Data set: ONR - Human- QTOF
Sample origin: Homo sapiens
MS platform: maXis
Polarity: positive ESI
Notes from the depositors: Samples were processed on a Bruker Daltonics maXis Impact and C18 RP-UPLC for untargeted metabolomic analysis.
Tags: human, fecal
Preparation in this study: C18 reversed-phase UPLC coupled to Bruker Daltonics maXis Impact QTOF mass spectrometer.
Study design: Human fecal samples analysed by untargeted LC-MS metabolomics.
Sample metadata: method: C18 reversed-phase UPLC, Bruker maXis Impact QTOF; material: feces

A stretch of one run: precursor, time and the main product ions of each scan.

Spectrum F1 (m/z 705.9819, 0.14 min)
602.0245	125
644.0092	999
645.0173	103
646.0087	51
705.9831	280

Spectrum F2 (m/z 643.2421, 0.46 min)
97.0276	9
319.1425	9
321.1084	13
330.1085	21
339.1112	9
405.1353	33
411.1318	9
413.1431	17
414.1506	9
423.1479	96
424.1479	22
425.1613	27
463.1765	15
481.1905	17
583.2108	10
625.2385	32
626.2349	14
643.2428	999

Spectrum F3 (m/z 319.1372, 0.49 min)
84.0800	33
109.0301	32
125.0246	76
128.1094	29
142.0844	32
143.0735	33
146.0936	68
152.9849	33
155.0006	85
157.0472	30
160.0760	44
161.0176	35
166.0612	37
170.9941	56
173.0132	109
191.0207	52
201.0731	148
319.1372	999

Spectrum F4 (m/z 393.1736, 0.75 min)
139.0311	37
140.0687	68
148.1139	39
240.0804	33
249.0860	36
301.1244	193
303.1702	71
393.1726	999

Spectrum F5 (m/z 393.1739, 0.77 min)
72.0820	32
105.0696	90
115.0407	31
162.0563	30
177.0529	29
189.0081	41
217.0434	41
221.1002	30
244.0714	29
301.1250	120
303.1718	33
393.1740	999

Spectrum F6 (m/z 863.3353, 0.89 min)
143.0702	20
230.0396	18
239.0923	111
241.1045	82
241.1415	26
252.0239	33
423.1459	20
453.0603	41
463.1763	34
475.0349	14
481.0628	22
481.1910	34
539.1655	16
643.2346	22
644.0115	34
863.3358	999

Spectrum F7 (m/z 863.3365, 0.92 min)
143.0713	16
239.0892	54
240.0834	17
391.1341	13
440.1543	24
463.1745	16
481.1892	19
555.2234	18
643.2361	19
863.3356	999

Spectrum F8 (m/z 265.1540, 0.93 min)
98.9762	32
101.0578	48
123.0921	173
132.0842	45
144.0798	47
165.1021	999
166.1051	94
167.1194	131
171.0316	40
192.0678	32
207.0522	33
213.0197	32
220.1112	100
236.0236	69
249.1501	34
254.0331	36
263.1366	62
265.1548	625

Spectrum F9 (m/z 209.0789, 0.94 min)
84.9596	27
94.0684	23
116.0502	98
117.0618	20
123.0455	26
134.0609	40
139.0385	22
144.0452	615
145.0465	66
148.0394	144
161.0582	21
161.1059	23
162.0552	999
163.0386	40
163.0587	140
207.1168	26

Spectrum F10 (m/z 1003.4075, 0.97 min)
85.0275	49
97.0270	71
113.0597	110
143.0704	741
144.0722	89
145.0507	174
155.0708	54
163.0594	51
173.0829	53
183.0880	184
185.0792	278
203.0925	775
221.1027	999
222.1055	61
279.1455	65
383.1533	124
481.1912	53
863.3299	54

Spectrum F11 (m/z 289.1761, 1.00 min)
84.0435	77
95.0490	56
100.0750	155
101.0592	167
112.0739	56
116.0499	56
126.0921	63
139.0384	85
141.0220	75
159.0423	54
159.0873	54
167.0711	91
181.0505	97
189.1236	173
197.0480	62
209.0831	92
289.1744	999

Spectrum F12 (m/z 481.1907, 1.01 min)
255.1206	73
261.0913	64
267.1660	50
291.0451	75
293.0510	49
299.1484	99
301.1246	136
422.1765	52
423.1890	61
463.1793	70
481.1893	999
